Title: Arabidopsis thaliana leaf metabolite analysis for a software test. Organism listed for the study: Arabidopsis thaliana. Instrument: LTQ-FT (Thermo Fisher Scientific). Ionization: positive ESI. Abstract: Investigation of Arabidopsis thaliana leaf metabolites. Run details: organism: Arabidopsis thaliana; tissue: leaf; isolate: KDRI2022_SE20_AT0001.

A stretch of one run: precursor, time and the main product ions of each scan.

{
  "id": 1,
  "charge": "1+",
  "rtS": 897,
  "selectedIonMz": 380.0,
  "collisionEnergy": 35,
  "peak_mz": [311.9],
  "abundance": [100.0]
}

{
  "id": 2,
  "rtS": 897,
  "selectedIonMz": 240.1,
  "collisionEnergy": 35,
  "peak_mz": [124.1],
  "abundance": [100.0]
}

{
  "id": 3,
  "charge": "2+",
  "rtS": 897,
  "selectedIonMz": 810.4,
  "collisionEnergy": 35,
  "peak_mz": [736.5,680.0,788.0,1164.4,666.1,722.5,793.2,1221.6,737.4,1065.4,1165.6,680.9,994.4,727.5],
  "abundance": [100.0,49.0,22.1,19.0,13.7,12.6,10.4,9.7,8.7,8.1,8.1,6.8,5.0,4.3]
}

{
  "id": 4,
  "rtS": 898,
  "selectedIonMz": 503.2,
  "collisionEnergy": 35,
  "peak_mz": [324.1,390.0],
  "abundance": [100.0,6.2]
}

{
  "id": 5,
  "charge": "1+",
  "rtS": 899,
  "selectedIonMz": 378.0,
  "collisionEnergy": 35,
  "peak_mz": [310.0],
  "abundance": [100.0]
}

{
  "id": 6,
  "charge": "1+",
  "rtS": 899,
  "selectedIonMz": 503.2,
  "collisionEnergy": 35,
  "peak_mz": [324.1,390.1],
  "abundance": [100.0,5.7]
}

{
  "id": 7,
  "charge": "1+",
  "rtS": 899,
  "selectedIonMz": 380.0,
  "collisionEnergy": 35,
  "peak_mz": [311.9],
  "abundance": [100.0]
}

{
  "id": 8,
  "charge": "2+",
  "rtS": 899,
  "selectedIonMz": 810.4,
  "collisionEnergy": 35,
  "peak_mz": [736.3,680.0,737.0,788.1,1164.5,722.5,1165.5,793.3,665.8,666.5,1065.4,1221.5,680.9,994.5,727.6,1222.6,793.9,308.2,1066.4,788.9,801.5],
  "abundance": [100.0,91.9,87.0,37.7,32.6,27.1,14.8,13.8,13.7,12.7,12.0,10.6,8.1,8.1,7.6,6.0,5.6,5.1,5.0,4.8,4.0]
}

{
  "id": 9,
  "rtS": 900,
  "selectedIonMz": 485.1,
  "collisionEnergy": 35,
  "peak_mz": [356.0,410.1,467.1,281.0,339.0,179.2,308.1,298.3,322.1],
  "abundance": [100.0,36.4,22.1,12.0,10.3,6.7,5.8,5.0,4.9]
}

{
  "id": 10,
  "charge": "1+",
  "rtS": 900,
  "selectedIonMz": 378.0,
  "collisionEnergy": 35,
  "peak_mz": [309.9],
  "abundance": [100.0]
}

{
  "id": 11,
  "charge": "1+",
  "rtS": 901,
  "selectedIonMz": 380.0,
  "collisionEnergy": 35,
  "peak_mz": [311.8],
  "abundance": [100.0]
}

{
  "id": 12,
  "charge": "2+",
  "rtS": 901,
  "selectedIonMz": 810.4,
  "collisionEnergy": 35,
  "peak_mz": [736.5,680.1,1164.6,666.1,722.5,737.4,787.8,1165.6,1065.4,1221.5,793.2,788.4,727.8,801.7,994.4,1066.5],
  "abundance": [100.0,57.4,17.6,14.9,10.8,10.0,9.1,9.0,8.1,7.9,7.5,7.4,5.1,5.0,4.8,4.7]
}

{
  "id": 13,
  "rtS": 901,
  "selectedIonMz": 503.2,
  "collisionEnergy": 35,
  "peak_mz": [324.1,390.1],
  "abundance": [100.0,5.4]
}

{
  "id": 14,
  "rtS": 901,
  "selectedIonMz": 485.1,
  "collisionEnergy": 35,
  "peak_mz": [356.0,410.0,467.0,308.2,281.1,339.1,179.2,322.1],
  "abundance": [100.0,33.4,24.2,9.2,9.0,8.2,5.8,5.4]
}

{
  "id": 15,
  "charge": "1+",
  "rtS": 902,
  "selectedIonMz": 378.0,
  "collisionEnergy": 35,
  "peak_mz": [309.9],
  "abundance": [100.0]
}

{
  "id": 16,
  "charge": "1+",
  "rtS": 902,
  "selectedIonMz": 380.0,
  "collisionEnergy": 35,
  "peak_mz": [311.9],
  "abundance": [100.0]
}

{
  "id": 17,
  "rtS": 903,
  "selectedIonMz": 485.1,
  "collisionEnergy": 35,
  "peak_mz": [356.0,410.1,467.1,281.1,308.1,339.1,179.2,322.2],
  "abundance": [100.0,30.7,23.3,9.8,8.9,6.5,5.9,5.0]
}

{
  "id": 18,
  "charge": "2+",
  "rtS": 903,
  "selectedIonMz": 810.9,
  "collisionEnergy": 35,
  "peak_mz": [736.5,680.0,1164.5,788.0,666.0,722.7,1165.5,793.1,737.5,1065.4,1221.5,681.0,1066.4,1222.6],
  "abundance": [100.0,55.7,21.1,17.4,17.4,14.5,13.2,12.3,9.8,8.2,7.6,7.3,4.5,4.4]
}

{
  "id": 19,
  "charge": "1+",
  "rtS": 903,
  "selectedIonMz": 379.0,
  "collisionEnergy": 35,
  "peak_mz": [311.0,310.1],
  "abundance": [100.0,40.4]
}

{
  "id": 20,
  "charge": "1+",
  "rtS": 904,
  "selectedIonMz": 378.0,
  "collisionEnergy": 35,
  "peak_mz": [309.9],
  "abundance": [100.0]
}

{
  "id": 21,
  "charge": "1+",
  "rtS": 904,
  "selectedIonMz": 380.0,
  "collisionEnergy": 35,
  "peak_mz": [311.9],
  "abundance": [100.0]
}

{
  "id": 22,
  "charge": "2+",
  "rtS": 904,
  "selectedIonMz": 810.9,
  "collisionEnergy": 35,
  "peak_mz": [736.5,680.0,788.0,1164.5,722.5,665.8,1165.5,1221.6,793.5,1065.4,737.4,681.0,666.5,727.6],
  "abundance": [100.0,49.0,16.9,16.1,13.5,8.8,8.6,7.4,7.3,6.8,5.5,4.8,4.3,4.2]
}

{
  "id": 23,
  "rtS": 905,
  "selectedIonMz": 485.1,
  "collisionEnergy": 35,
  "peak_mz": [356.0,410.1,467.0,281.0,308.0,179.1,339.1,322.2],
  "abundance": [100.0,34.2,25.2,10.8,9.6,7.3,4.7,4.3]
}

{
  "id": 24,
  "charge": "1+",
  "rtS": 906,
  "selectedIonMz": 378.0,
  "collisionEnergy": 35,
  "peak_mz": [309.9],
  "abundance": [100.0]
}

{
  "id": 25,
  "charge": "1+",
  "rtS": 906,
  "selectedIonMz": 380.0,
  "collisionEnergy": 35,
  "peak_mz": [311.9],
  "abundance": [100.0]
}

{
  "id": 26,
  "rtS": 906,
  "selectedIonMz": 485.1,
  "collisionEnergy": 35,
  "peak_mz": [356.0,410.1,467.1,281.0,308.1,179.1,339.1],
  "abundance": [100.0,27.9,22.2,9.8,8.2,7.6,5.2]
}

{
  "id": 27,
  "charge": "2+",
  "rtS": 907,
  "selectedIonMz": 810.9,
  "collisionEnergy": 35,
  "peak_mz": [736.6,680.1,788.0,1164.5,722.6,665.9,793.1,1165.6,1065.4,666.6,1222.6,1221.5,728.1,1066.5],
  "abundance": [100.0,54.4,17.1,15.6,15.3,9.9,8.6,7.7,7.2,6.5,6.0,5.7,4.1,4.0]
}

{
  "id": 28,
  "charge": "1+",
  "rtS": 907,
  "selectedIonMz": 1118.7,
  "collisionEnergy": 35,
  "peak_mz": [685.5,795.5,1052.4,972.3,1084.5,955.9,528.1,854.4,586.9,389.0],
  "abundance": [100.0,76.8,46.5,46.3,37.0,29.4,26.8,20.8,18.8,15.7]
}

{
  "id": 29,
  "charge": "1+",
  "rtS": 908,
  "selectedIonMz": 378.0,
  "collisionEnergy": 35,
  "peak_mz": [309.9],
  "abundance": [100.0]
}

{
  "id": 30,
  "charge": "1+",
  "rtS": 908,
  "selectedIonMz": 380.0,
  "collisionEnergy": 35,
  "peak_mz": [311.9],
  "abundance": [100.0]
}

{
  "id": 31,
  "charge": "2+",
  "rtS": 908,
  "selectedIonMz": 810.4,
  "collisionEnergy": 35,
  "peak_mz": [680.0,736.3,736.9,788.1,1164.5,722.5,666.0,793.5,1165.5,1221.6,1065.5,1066.4,680.9,727.7,1222.6,801.6,994.4,308.2,538.3,723.4,728.6,995.4],
  "abundance": [100.0,99.2,95.7,42.5,35.9,30.1,25.0,17.0,15.9,14.5,13.2,12.4,9.7,9.0,8.8,8.7,8.0,5.1,4.9,4.9,4.3,4.1]
}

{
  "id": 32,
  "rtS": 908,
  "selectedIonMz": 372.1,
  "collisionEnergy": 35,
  "peak_mz": [354.1,362.9,211.1,327.6,210.1,291.1,287.1,301.0,329.2,322.1,336.0,307.8,355.2,363.8,268.9,290.4,279.3,296.1,282.3,286.3,340.5,326.1],
  "abundance": [100.0,81.1,49.4,45.5,41.8,38.1,26.3,24.7,23.7,23.0,22.3,19.2,16.9,16.5,14.6,13.0,11.7,11.3,11.3,10.6,10.5,10.1]
}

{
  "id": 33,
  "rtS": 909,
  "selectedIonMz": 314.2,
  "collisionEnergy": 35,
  "peak_mz": [135.2,295.9,286.0,296.8,248.0,305.0,193.1,278.2,294.1,291.0,268.0,114.3,270.1,269.4,307.4],
  "abundance": [100.0,26.0,25.1,18.8,10.7,9.8,8.6,5.6,5.6,5.2,5.1,4.9,4.8,4.7,4.0]
}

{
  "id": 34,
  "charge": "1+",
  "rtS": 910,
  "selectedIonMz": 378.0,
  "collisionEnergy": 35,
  "peak_mz": [309.9],
  "abundance": [100.0]
}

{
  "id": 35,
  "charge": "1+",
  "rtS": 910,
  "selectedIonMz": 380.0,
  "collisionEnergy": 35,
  "peak_mz": [312.0,311.2,310.0],
  "abundance": [100.0,25.8,4.3]
}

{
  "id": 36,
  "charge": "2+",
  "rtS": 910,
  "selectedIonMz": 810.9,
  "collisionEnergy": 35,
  "peak_mz": [736.5,680.0,666.0,1164.5,722.6,788.5,737.4,787.8,1165.5,793.0,1065.4,680.9,1221.5],
  "abundance": [100.0,47.4,16.4,15.6,13.0,11.7,10.8,10.6,9.2,6.9,6.2,5.8,5.7]
}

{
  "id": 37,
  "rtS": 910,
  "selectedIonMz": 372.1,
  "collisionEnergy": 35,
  "peak_mz": [197.1,354.1,211.2,355.3,210.1,283.5,120.1,302.2,327.0,169.3,349.1,175.0,286.9,336.3,344.1,313.5,328.2,350.4,353.2,295.3,242.9,275.3],
  "abundance": [100.0,66.9,64.4,63.1,51.6,47.7,47.2,46.2,45.7,42.2,41.3,40.6,38.7,36.1,35.4,34.4,31.9,31.6,27.9,27.5,26.6,25.8]
}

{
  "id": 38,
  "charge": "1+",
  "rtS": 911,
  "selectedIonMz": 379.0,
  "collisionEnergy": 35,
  "peak_mz": [310.9,309.9],
  "abundance": [100.0,35.6]
}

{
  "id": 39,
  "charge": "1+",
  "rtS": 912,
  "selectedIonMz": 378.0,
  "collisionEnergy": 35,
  "peak_mz": [309.9],
  "abundance": [100.0]
}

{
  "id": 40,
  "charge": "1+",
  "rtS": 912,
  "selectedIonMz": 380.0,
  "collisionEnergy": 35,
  "peak_mz": [312.0,311.2],
  "abundance": [100.0,17.7]
}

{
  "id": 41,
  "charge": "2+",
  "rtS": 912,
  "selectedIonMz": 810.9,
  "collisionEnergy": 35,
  "peak_mz": [736.6,680.0,788.1,666.0,1164.5,722.5,1165.5,1065.4,1221.5,793.6,727.7,792.8,994.4],
  "abundance": [100.0,49.4,16.8,16.5,15.7,12.8,10.0,8.3,6.8,6.5,5.5,4.6,4.3]
}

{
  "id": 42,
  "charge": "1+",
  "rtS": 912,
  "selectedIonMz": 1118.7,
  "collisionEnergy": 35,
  "peak_mz": [942.1,1024.7,943.2,1074.3,783.0,893.2,697.0,350.0,1055.1,311.0,959.5],
  "abundance": [100.0,91.3,72.2,63.3,50.0,47.8,41.3,38.9,27.7,25.7,17.7]
}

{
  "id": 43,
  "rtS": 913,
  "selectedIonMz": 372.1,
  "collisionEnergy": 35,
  "peak_mz": [363.1,354.1,286.9,322.3,313.4,344.3,331.0,210.2,355.2,169.2,349.2,209.2,290.5,296.2,254.2,211.2,197.0,257.2,329.2,334.0,252.3,285.1],
  "abundance": [100.0,54.8,41.2,36.3,32.5,25.5,25.0,24.0,22.5,20.3,19.3,19.1,17.9,17.9,16.8,15.9,13.8,11.6,11.1,10.9,10.9,10.9]
}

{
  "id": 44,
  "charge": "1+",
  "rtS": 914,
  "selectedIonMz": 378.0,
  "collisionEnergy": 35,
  "peak_mz": [309.9],
  "abundance": [100.0]
}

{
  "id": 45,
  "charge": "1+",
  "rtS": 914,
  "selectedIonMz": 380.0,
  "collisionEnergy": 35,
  "peak_mz": [311.9],
  "abundance": [100.0]
}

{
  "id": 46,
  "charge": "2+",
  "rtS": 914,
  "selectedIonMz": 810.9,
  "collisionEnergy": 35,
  "peak_mz": [736.5,680.0,1164.5,787.9,722.6,666.0,737.4,1165.5,793.4,1065.5,1221.5,788.6,680.9,727.7,1222.4],
  "abundance": [100.0,55.6,18.5,15.5,14.1,12.6,10.3,9.3,7.5,7.1,5.7,4.9,4.7,4.6,4.5]
}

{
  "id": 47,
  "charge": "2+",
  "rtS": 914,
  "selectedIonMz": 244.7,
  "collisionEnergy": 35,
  "peak_mz": [375.2,86.3,260.2,376.3,235.9],
  "abundance": [100.0,24.9,5.2,4.6,4.4]
}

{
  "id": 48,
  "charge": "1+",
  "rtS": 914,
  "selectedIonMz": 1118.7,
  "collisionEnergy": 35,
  "peak_mz": [1043.3,979.7,1003.0,1017.7,927.3,1101.8],
  "abundance": [100.0,73.3,65.5,56.9,50.3,42.3]
}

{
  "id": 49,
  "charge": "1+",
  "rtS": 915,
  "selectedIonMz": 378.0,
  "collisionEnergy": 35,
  "peak_mz": [309.9],
  "abundance": [100.0]
}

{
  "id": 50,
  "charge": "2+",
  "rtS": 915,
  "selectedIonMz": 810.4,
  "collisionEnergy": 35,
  "peak_mz": [736.5,680.0,1164.5,788.0,666.0,722.6,1165.5,793.2,737.4,1065.3,1221.5,1066.4,1222.6,994.3,680.9,727.6],
  "abundance": [100.0,59.3,24.1,22.9,17.8,13.5,10.6,9.5,8.8,8.3,7.1,6.4,5.7,5.5,5.2,4.4]
}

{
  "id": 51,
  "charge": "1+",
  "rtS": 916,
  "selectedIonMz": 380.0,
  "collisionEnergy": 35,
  "peak_mz": [312.0,311.2],
  "abundance": [100.0,14.3]
}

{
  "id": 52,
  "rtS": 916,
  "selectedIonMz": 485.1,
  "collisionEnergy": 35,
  "peak_mz": [356.1,410.0,467.1,281.1,308.1,179.2,339.0],
  "abundance": [100.0,28.8,22.9,7.9,7.8,7.2,5.1]
}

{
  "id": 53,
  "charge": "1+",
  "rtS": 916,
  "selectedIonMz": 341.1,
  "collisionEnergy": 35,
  "peak_mz": [323.1,323.8,219.1,162.1,207.0,295.1,332.0,178.9,318.9,322.3,295.8,278.0,316.6,303.2,243.2,313.2,241.3,268.1,260.4,334.9,279.3,283.2],
  "abundance": [100.0,75.6,46.0,40.4,26.0,21.5,19.8,16.5,14.0,9.7,7.7,7.3,7.3,6.7,6.7,6.4,6.1,6.0,5.9,5.8,5.8,5.6]
}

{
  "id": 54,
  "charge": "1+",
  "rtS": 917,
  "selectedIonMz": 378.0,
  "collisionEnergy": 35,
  "peak_mz": [309.9],
  "abundance": [100.0]
}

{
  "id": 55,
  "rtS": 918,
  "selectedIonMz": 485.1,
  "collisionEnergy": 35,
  "peak_mz": [356.1,410.0,467.1,281.0,308.1,322.0,179.1,339.1],
  "abundance": [100.0,28.2,21.7,10.1,7.8,5.1,5.0,4.0]
}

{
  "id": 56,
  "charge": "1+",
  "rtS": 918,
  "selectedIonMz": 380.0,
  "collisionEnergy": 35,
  "peak_mz": [312.0,311.2],
  "abundance": [100.0,17.0]
}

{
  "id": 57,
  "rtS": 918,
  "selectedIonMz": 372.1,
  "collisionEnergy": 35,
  "peak_mz": [354.2,363.6,210.2,320.1,362.8,182.6,309.1,287.0,343.2,355.3,336.0,275.2,162.1,365.6,201.2,360.1,323.3,327.7,216.2,269.2,251.2,293.0],
  "abundance": [100.0,82.9,70.7,59.3,53.2,48.7,46.6,37.0,36.0,35.7,35.3,33.1,32.1,31.7,30.3,30.3,27.9,27.3,24.5,24.5,24.2,21.3]
}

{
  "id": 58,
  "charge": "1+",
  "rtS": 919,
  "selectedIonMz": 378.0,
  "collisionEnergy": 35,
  "peak_mz": [309.9],
  "abundance": [100.0]
}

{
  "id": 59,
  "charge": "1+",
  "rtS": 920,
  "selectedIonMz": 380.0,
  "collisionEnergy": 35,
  "peak_mz": [312.0,311.1,310.0],
  "abundance": [100.0,22.2,4.9]
}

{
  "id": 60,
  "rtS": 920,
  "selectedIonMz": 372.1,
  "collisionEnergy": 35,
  "peak_mz": [355.1,354.1,363.0,322.3,295.6,327.9,309.2,326.0,350.7,348.7,254.2,343.9,210.3,243.3,317.2,136.3,275.3,305.9,191.0,249.0,287.1,346.3],
  "abundance": [100.0,90.9,73.2,66.4,61.5,45.7,45.5,45.4,42.7,34.1,33.6,28.9,28.5,26.2,21.1,18.2,17.8,16.1,15.8,15.3,15.2,14.0]
}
